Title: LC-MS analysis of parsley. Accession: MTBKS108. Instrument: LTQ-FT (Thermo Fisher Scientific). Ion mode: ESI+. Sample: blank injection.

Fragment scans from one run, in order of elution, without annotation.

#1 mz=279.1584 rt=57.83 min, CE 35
205.0736: 100, 261.1031: 58, 148.9877: 46, 221.1383: 35, 235.0163: 28, 243.1795: 22, 233.0477: 18, 94.9211: 15, 262.9999: 15, 193.0397: 14, 178.8254: 14, 238.0616: 9, 203.1259: 9, 207.0406: 9, 161.2005: 8, 215.0591: 8, 145.1387: 8, 219.2391: 7

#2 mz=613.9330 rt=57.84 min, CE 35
596.2381: 100, 553.3719: 81, 568.0925: 79, 271.2280: 76, 567.1725: 70, 595.2585: 65, 581.7730: 62, 187.0910: 41, 452.4814: 38, 580.6140: 34, 366.9988: 33, 525.5103: 33, 511.4240: 33, 566.4121: 31, 356.2519: 29, 309.3453: 26, 559.3598: 26, 515.3175: 25

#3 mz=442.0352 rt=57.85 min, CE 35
353.2467: 100, 394.1721: 73, 367.2404: 70, 223.1171: 69, 385.9681: 59, 432.9893: 57, 237.0255: 48, 379.2159: 43, 313.1053: 42, 337.1264: 40, 377.0415: 36, 268.8878: 35, 400.8900: 32, 396.7386: 31, 265.8212: 28, 359.1692: 26, 181.2136: 25, 327.8349: 25

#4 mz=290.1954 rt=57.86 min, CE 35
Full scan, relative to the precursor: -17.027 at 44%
273.0979: 100, 272.1726: 27, 226.9626: 26, 281.7454: 12, 168.9121: 9, 255.1222: 9, 248.9820: 6, 246.0979: 6, 258.1319: 4, 243.9087: 4, 189.9111: 4, 246.8687: 4, 262.1411: 3, 245.1458: 3, 220.1965: 3, 127.1278: 3, 204.0808: 3, 122.8560: 3

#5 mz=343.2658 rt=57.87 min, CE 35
325.2271: 100, 307.2261: 4

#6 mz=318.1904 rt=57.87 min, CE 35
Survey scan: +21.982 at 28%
301.0172: 100, 300.1924: 59, 272.9861: 46, 283.1507: 42, 156.8232: 42, 169.0262: 32, 254.8802: 22, 123.0637: 13, 143.0628: 12, 124.9699: 11, 243.0017: 11, 277.0428: 9, 183.1543: 8, 272.1617: 8, 99.0687: 8, 242.3067: 8, 203.1271: 8, 114.9085: 7

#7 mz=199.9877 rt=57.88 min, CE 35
158.8595: 100, 181.9608: 8, 182.9930: 5, 84.0468: 4, 69.9543: 4, 112.0494: 4, 111.0959: 4, 82.9230: 4, 181.1486: 3, 98.0473: 3, 97.0193: 3, 82.0515: 3, 94.0692: 3, 121.9780: 2, 100.9013: 2, 100.1064: 2

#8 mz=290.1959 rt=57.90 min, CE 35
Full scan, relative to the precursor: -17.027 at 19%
273.0549: 100, 272.3143: 37, 226.8971: 30, 281.7958: 27, 245.1207: 7, 169.0816: 7, 249.0273: 6, 246.0802: 4, 254.8735: 3, 189.0614: 3, 175.9493: 3, 265.9103: 3, 216.2216: 3, 172.2188: 3, 187.1756: 3, 122.9744: 3, 229.9772: 3, 195.1449: 2

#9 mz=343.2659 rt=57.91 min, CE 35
325.2695: 100, 307.1907: 4

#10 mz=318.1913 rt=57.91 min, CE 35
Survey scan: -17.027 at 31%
300.8134: 100, 299.9411: 34, 282.9633: 31, 156.8313: 18, 96.9956: 15, 272.1211: 15, 243.0194: 14, 98.9201: 14, 255.0176: 14, 109.0619: 12, 276.7781: 10, 124.8902: 10, 269.2358: 10, 282.3193: 9, 136.9846: 8, 122.8543: 8, 154.9590: 7, 115.0565: 7

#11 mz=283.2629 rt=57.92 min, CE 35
265.1978: 100, 247.3019: 35, 95.0646: 17, 120.9800: 12, 109.0072: 12, 149.0464: 12, 225.1022: 12, 135.1169: 11, 165.0186: 9, 123.0516: 9, 96.9932: 8, 136.9963: 8, 223.1126: 8, 267.0828: 7, 227.0660: 6, 163.0221: 6, 241.1361: 6, 238.9925: 6

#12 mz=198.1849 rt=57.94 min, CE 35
83.0052: 100, 97.0181: 97, 107.0422: 56, 94.9699: 54, 93.0085: 54, 81.0004: 50, 68.9761: 45, 121.0339: 44, 111.0257: 37, 113.9704: 31, 128.0688: 31, 99.9392: 30, 180.1155: 26, 109.0038: 19, 78.9327: 18, 85.9520: 15, 72.0797: 15, 67.0166: 15

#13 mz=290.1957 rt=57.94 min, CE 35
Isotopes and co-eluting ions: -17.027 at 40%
273.0841: 100, 272.1425: 28, 226.8283: 18, 169.0052: 15, 281.9074: 10, 175.1718: 7, 258.9904: 5, 184.9986: 5, 244.8939: 3, 267.0035: 3, 254.8071: 3, 231.2495: 3, 243.8222: 2, 154.9378: 2

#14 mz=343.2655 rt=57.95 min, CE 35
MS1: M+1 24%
325.2752: 100, 307.1953: 5, 247.2032: 2

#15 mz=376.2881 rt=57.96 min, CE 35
359.2384: 100, 340.9449: 51, 292.8723: 20, 137.0179: 17, 357.9033: 14, 169.0795: 14, 197.0653: 11, 108.9927: 11, 334.7314: 11, 339.2379: 10, 124.8800: 10, 362.1010: 10, 214.9600: 9, 316.1873: 9, 320.0805: 9, 233.1455: 8, 223.0289: 8, 306.2933: 8

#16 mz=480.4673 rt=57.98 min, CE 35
462.1839: 100, 423.3728: 96, 463.2146: 51, 401.2415: 36, 444.7641: 36, 421.2420: 34, 341.0196: 31, 434.4377: 30, 375.2170: 24, 366.3387: 22, 457.0484: 22, 419.3896: 21, 291.1088: 20, 435.1870: 19, 429.0600: 19, 147.1041: 18, 464.1864: 15, 321.3626: 14

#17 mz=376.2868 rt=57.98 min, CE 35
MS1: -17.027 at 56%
359.0309: 100, 358.1676: 91, 335.0152: 31, 326.9047: 27, 312.9621: 23, 195.2251: 20, 341.2773: 17, 169.0178: 16, 157.0064: 10, 295.1829: 9, 155.1704: 9, 274.2643: 8, 267.1024: 7, 269.0603: 7, 331.3865: 6, 288.3373: 6, 322.8436: 6, 291.9515: 6

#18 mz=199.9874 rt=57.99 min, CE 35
158.8421: 100, 183.1399: 5, 95.9986: 3, 111.0363: 3, 125.9740: 2, 81.9880: 2, 100.0235: 2, 181.1644: 2, 97.0310: 2, 182.1875: 2, 82.9994: 2, 112.0092: 2

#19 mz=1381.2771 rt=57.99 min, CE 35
1130.9159: 100

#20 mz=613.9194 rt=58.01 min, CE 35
323.1082: 100, 425.4235: 96, 596.4657: 94, 595.1339: 91, 381.2536: 85, 358.1802: 77, 451.4122: 76, 337.4102: 54, 397.2291: 53, 409.6610: 45, 440.9056: 45, 558.6482: 40, 568.0101: 34, 455.0331: 34, 559.8732: 34, 282.9810: 32, 525.3994: 31, 281.0572: 31

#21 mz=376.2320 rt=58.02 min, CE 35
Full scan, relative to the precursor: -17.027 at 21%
358.3786: 100, 359.1267: 77, 341.2422: 57, 334.8356: 28, 353.0527: 17, 326.8296: 14, 212.8813: 13, 317.2093: 13, 357.3172: 13, 295.2640: 13, 309.0090: 12, 166.9784: 12, 345.0483: 11, 198.1075: 11, 134.9823: 11, 141.0053: 10, 329.8857: 10, 289.2493: 9

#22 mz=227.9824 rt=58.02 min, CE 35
186.8944: 100, 210.1762: 18, 211.2165: 14, 193.1269: 10, 209.0744: 9, 170.1257: 6, 174.9785: 5, 192.1996: 3, 207.1551: 3, 169.1136: 2, 135.0035: 2, 182.1444: 2

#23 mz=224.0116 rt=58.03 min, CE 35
182.8437: 100, 207.0412: 49, 208.0939: 31, 200.8392: 8, 153.0687: 4, 151.9129: 3

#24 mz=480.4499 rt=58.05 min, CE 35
462.3877: 100, 444.4676: 80, 250.9323: 35, 463.2729: 32, 294.0944: 28, 435.9569: 24, 471.9300: 23, 438.8485: 23, 366.2446: 23, 434.0215: 21, 423.2771: 20, 379.3355: 20, 312.2931: 20, 249.0904: 18, 416.8234: 16, 362.7103: 15, 375.1045: 15, 216.9922: 14

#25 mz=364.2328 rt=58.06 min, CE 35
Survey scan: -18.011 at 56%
346.1007: 100, 347.1523: 34, 354.9098: 19, 328.0329: 15, 169.2204: 15, 114.9214: 15, 222.7399: 13, 306.0238: 10, 316.1193: 9, 336.4091: 9, 229.9424: 9, 317.9898: 9, 275.2364: 8, 267.9370: 8, 250.8346: 8, 211.0680: 8, 332.2593: 7, 329.0670: 7

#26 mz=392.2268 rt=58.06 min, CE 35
148.9683: 100, 149.9085: 56, 166.8496: 30, 278.9428: 22, 374.3194: 22, 279.9693: 19, 375.1114: 12, 167.9850: 9, 329.1591: 7, 259.9248: 7, 261.7116: 5, 168.9960: 5, 340.7756: 4, 277.0471: 4, 376.8035: 4, 286.7829: 4, 333.2693: 3, 314.9069: 3

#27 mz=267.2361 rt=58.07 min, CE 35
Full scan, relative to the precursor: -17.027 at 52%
249.1172: 100, 209.0893: 49, 250.1951: 30, 231.1259: 21, 122.9394: 20, 221.1405: 19, 239.2793: 14, 149.0376: 13, 178.9607: 12, 81.0352: 12, 96.9215: 11, 150.9531: 11, 193.0700: 11, 225.0045: 11, 203.1435: 10, 207.2361: 10, 251.1072: 10, 211.0010: 9

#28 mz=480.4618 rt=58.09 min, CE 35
462.3647: 100, 444.8896: 63, 367.2135: 29, 293.0049: 29, 307.7049: 28, 267.1156: 27, 419.3005: 26, 439.1617: 22, 463.7019: 19, 223.1727: 16, 234.1197: 16, 398.0158: 15, 335.0445: 14, 449.9026: 14, 463.0887: 13, 445.9971: 12, 365.3051: 12, 256.1277: 11

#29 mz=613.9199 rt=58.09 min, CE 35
605.5822: 100, 595.5408: 98, 593.9134: 79, 532.9199: 69, 596.2797: 64, 551.9487: 60, 339.2854: 60, 323.6517: 57, 356.9689: 52, 596.9145: 49, 208.8370: 39, 566.2347: 38, 539.9685: 36, 577.9071: 33, 453.4640: 31, 555.3485: 30, 567.6993: 29, 561.0793: 25

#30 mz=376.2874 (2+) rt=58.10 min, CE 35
358.3056: 100, 359.1392: 85, 341.0194: 81, 109.2095: 27, 229.1178: 26, 334.7118: 21, 345.2552: 13, 186.7957: 12, 288.3688: 10, 184.9110: 9, 239.2887: 9, 317.4985: 9, 203.2716: 8, 291.9863: 8, 241.0029: 8, 338.7752: 8, 259.1744: 8, 318.5293: 8

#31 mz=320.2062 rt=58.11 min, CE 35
302.1636: 100, 302.9521: 91, 285.0722: 37, 185.0321: 29, 244.9457: 29, 138.9704: 26, 125.0230: 23, 279.0505: 22, 271.0378: 22, 274.2802: 18, 113.0545: 17, 97.0298: 12, 227.1499: 11, 243.2344: 10, 297.3392: 9, 195.1459: 9, 283.0050: 7, 98.9507: 7

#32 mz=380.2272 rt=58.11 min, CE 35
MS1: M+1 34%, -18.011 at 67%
362.3170: 100, 344.1149: 49, 334.2473: 19, 322.3865: 14, 338.2929: 13, 237.8587: 13, 324.7032: 13, 214.9256: 12, 338.9752: 10, 371.4602: 10, 208.2404: 10, 363.2558: 9, 274.1606: 8, 292.0988: 8, 207.2576: 8, 331.3164: 8, 321.0023: 8, 293.3347: 7

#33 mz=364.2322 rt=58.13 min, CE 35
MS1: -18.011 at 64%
346.1620: 100, 346.9418: 55, 214.9833: 23, 304.3543: 20, 318.2616: 18, 123.0703: 17, 211.2086: 15, 290.2643: 14, 305.3383: 13, 319.9768: 11, 328.2827: 9, 185.1838: 8, 194.1101: 8, 165.0064: 7, 109.0617: 7, 269.3300: 7, 224.1174: 7, 221.1720: 6

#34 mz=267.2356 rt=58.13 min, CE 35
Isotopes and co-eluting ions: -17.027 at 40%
249.1761: 100, 209.0652: 37, 231.2089: 29, 239.1010: 28, 169.0787: 26, 251.0515: 18, 122.9369: 16, 250.1940: 13, 224.8237: 13, 97.0535: 13, 235.1971: 11, 207.0706: 10, 210.9875: 10, 94.8936: 9, 203.2452: 9, 111.0132: 9, 221.0020: 9, 225.9932: 8

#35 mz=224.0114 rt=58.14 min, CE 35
182.9074: 100, 207.0798: 59, 208.0592: 33, 206.2604: 11, 200.8459: 6, 153.0017: 4, 152.0436: 3, 165.0623: 3, 210.0032: 2, 204.9125: 2

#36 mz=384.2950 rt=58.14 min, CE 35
367.0912: 100, 366.4469: 99, 365.8025: 32, 348.3423: 28, 338.1492: 22, 343.0480: 17, 356.1736: 14, 252.0847: 11, 335.1624: 10, 284.2101: 9, 196.0444: 9, 340.2888: 9, 321.0201: 8, 325.2382: 7, 352.6930: 6, 229.0548: 6, 354.3762: 6, 131.9879: 6

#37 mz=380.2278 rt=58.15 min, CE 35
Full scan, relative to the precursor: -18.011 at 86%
362.2325: 100, 339.0403: 24, 363.1927: 19, 335.0907: 14, 321.3282: 12, 352.2554: 11, 225.8968: 9, 123.0164: 8, 356.9365: 7, 270.7719: 7, 235.0583: 7, 334.2387: 6, 199.1446: 6, 220.0961: 6, 289.0860: 5, 348.3780: 5, 344.1457: 5, 349.3656: 5

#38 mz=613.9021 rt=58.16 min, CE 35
567.1477: 100, 596.3317: 55, 439.1572: 50, 354.9569: 36, 356.1838: 29, 453.3651: 28, 465.0695: 27, 393.4147: 24, 578.8786: 24, 368.9056: 23, 432.3311: 21, 325.1187: 19, 407.2308: 17, 397.1058: 16, 323.1427: 16, 517.0426: 14, 552.2578: 14, 597.2504: 14

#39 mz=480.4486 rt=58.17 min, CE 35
463.2359: 100, 444.2064: 95, 430.9612: 76, 461.3749: 62, 422.7133: 57, 436.3979: 53, 445.1623: 45, 421.3780: 45, 249.9081: 43, 399.9974: 36, 423.8152: 33, 417.7800: 31, 439.0715: 31, 389.6896: 29, 462.1960: 27, 260.2558: 26, 420.1977: 26, 288.8831: 25

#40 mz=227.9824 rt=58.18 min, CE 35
186.8512: 100, 210.0509: 12, 211.1365: 11, 208.9818: 10, 193.2189: 8, 191.0433: 7, 182.0859: 4, 175.1910: 3, 169.0714: 2, 207.2544: 2, 200.0299: 2

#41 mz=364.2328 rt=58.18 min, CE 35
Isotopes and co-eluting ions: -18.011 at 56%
346.2198: 100, 276.1232: 31, 157.0028: 30, 347.2229: 28, 328.1763: 24, 155.0437: 16, 231.2447: 16, 292.1021: 15, 195.0687: 15, 296.7300: 14, 168.8358: 14, 267.1472: 12, 308.1446: 12, 142.8729: 12, 209.1470: 11, 307.0804: 11, 320.3557: 11, 276.7260: 10

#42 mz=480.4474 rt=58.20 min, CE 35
463.2926: 100, 462.2016: 84, 450.4491: 51, 421.4585: 48, 451.8314: 43, 465.7935: 35, 423.2502: 31, 309.2472: 28, 437.4377: 28, 445.2777: 27, 419.1258: 27, 436.4092: 27, 444.4669: 26, 443.8537: 25, 456.8668: 24, 425.2531: 24, 380.9836: 22, 239.1718: 21

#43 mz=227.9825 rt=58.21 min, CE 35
186.9350: 100, 210.0961: 18, 211.1185: 17, 193.0334: 13, 209.1595: 11, 174.9954: 7, 207.1133: 7, 169.1613: 6, 190.8840: 3, 95.0951: 3, 170.1992: 2

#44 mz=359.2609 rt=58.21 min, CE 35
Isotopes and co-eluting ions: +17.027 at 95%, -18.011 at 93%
341.2416: 100, 323.2881: 19, 298.3273: 18, 342.0459: 10, 331.1006: 10, 240.2770: 8, 317.3573: 5, 303.0578: 5, 328.9888: 4, 116.8956: 3, 125.0771: 3, 223.1020: 3, 188.9523: 3, 219.0932: 3, 167.0971: 2, 281.1017: 2, 211.1440: 2, 325.1576: 2

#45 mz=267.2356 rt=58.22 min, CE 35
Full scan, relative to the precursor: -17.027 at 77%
249.0887: 100, 209.1865: 43, 123.0607: 24, 169.0966: 23, 231.1248: 22, 250.1558: 14, 207.1792: 13, 251.0358: 12, 211.0250: 11, 225.1908: 9, 221.1889: 9, 193.2113: 8, 110.9286: 7, 239.1640: 7, 190.8094: 7, 165.1959: 7, 151.1375: 6, 203.2546: 6

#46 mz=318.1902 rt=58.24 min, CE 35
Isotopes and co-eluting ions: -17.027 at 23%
301.0219: 100, 300.1419: 41, 283.0760: 27, 272.8219: 16, 254.7909: 14, 169.0932: 11, 96.9415: 10, 165.1449: 8, 98.9648: 8, 183.0025: 8, 141.1329: 7, 155.0926: 6, 137.0491: 6, 287.1426: 6, 243.1355: 6, 109.0887: 5, 240.8352: 5, 282.1467: 5

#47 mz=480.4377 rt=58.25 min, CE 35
462.1397: 100, 444.9566: 67, 463.2390: 67, 423.3329: 54, 376.3891: 39, 292.9877: 34, 224.7713: 30, 378.0644: 24, 382.3746: 24, 442.8826: 22, 247.9689: 22, 215.2296: 21, 385.2100: 21, 420.4778: 19, 435.1173: 19, 439.3625: 18, 418.8526: 18, 267.2970: 18

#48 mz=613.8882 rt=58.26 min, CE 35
595.0237: 100, 570.3854: 82, 596.1124: 81, 532.7365: 52, 604.3256: 52, 455.3155: 50, 593.5424: 47, 605.5705: 43, 381.1077: 41, 334.9669: 41, 497.3428: 38, 358.3021: 36, 554.4049: 36, 442.1954: 34, 578.0092: 33, 412.7758: 31, 251.1160: 30, 513.1419: 27

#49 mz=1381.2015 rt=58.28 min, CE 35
1290.6600: 100

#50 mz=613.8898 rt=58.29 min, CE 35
595.1719: 100, 567.3958: 33, 596.5966: 30, 555.3764: 28, 553.4719: 27, 552.1337: 26, 425.1987: 24, 442.5008: 22, 227.1575: 21, 377.2899: 19, 570.6934: 17, 252.9126: 17, 479.3763: 15, 560.2153: 14, 398.9911: 13, 409.3224: 13, 516.6756: 12, 535.3716: 12

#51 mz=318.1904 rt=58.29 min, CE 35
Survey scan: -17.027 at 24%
301.0873: 100, 300.1819: 50, 156.9480: 22, 283.0258: 19, 272.8880: 12, 169.0712: 9, 269.0574: 9, 255.1839: 8, 108.9675: 7, 182.8555: 7, 96.9614: 7, 98.9547: 6, 286.9115: 6, 126.9923: 6, 141.0376: 5, 143.0136: 5, 123.1563: 5, 100.9573: 5

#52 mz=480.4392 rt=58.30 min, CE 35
462.1466: 100, 423.3409: 43, 420.3883: 41, 463.2632: 29, 393.3591: 29, 416.2716: 22, 434.2804: 18, 439.4643: 17, 322.2643: 15, 422.2165: 15, 225.2064: 13, 323.1844: 12, 424.2410: 12, 275.7899: 11, 384.1515: 11, 334.2300: 11, 359.2375: 10, 343.9054: 8

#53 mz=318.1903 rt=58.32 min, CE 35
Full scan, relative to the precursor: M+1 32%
300.9955: 100, 300.2889: 35, 169.0302: 18, 283.0050: 16, 98.9381: 12, 272.9219: 11, 109.0405: 11, 97.0104: 10, 254.9977: 9, 282.1573: 7, 122.9313: 7, 274.0834: 6, 137.0422: 5, 299.0203: 5, 94.9429: 5, 182.9479: 5, 155.0595: 5, 277.0565: 4

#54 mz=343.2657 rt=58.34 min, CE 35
325.2155: 100, 307.2851: 6, 302.0715: 2

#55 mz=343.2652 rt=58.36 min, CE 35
325.2115: 100, 307.3115: 5, 326.0311: 2

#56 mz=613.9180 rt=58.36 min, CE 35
596.1431: 100, 595.3715: 99, 309.2026: 97, 580.4526: 95, 428.1227: 76, 348.3240: 55, 444.4296: 44, 586.6498: 43, 577.2901: 40, 483.5405: 37, 521.7590: 32, 366.4341: 30, 418.0640: 27, 339.7416: 26, 351.3398: 26, 295.2642: 25, 325.1024: 25, 596.9573: 23

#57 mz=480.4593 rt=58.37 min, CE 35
462.2024: 100, 421.3731: 69, 463.2882: 51, 448.1213: 36, 295.2057: 33, 435.8528: 31, 337.3823: 29, 256.7896: 25, 261.2054: 25, 238.8858: 23, 311.1024: 23, 196.9589: 22, 206.0962: 20, 281.2292: 19, 438.8509: 17, 459.4948: 16, 278.0163: 15, 443.3718: 14

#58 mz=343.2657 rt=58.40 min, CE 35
325.2672: 100, 307.2104: 6

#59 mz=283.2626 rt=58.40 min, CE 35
265.2173: 100, 247.1864: 47, 149.0488: 19, 123.0356: 16, 266.8101: 15, 95.0254: 13, 135.1229: 12, 121.1368: 11, 108.9660: 10, 237.2659: 10, 224.9996: 9, 163.1067: 8, 241.0221: 8, 151.0669: 6, 213.2661: 6, 167.0021: 5, 97.0865: 5, 239.1183: 5

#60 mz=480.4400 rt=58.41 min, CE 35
462.0633: 100, 462.9966: 80, 445.3448: 31, 267.2199: 27, 407.3953: 19, 418.2387: 17, 169.1574: 15, 411.2960: 14, 309.3109: 12, 371.9213: 12, 157.1825: 11, 310.3061: 10, 339.8806: 9, 367.8660: 9, 194.9971: 9, 384.2934: 8, 268.9544: 8, 321.6620: 8
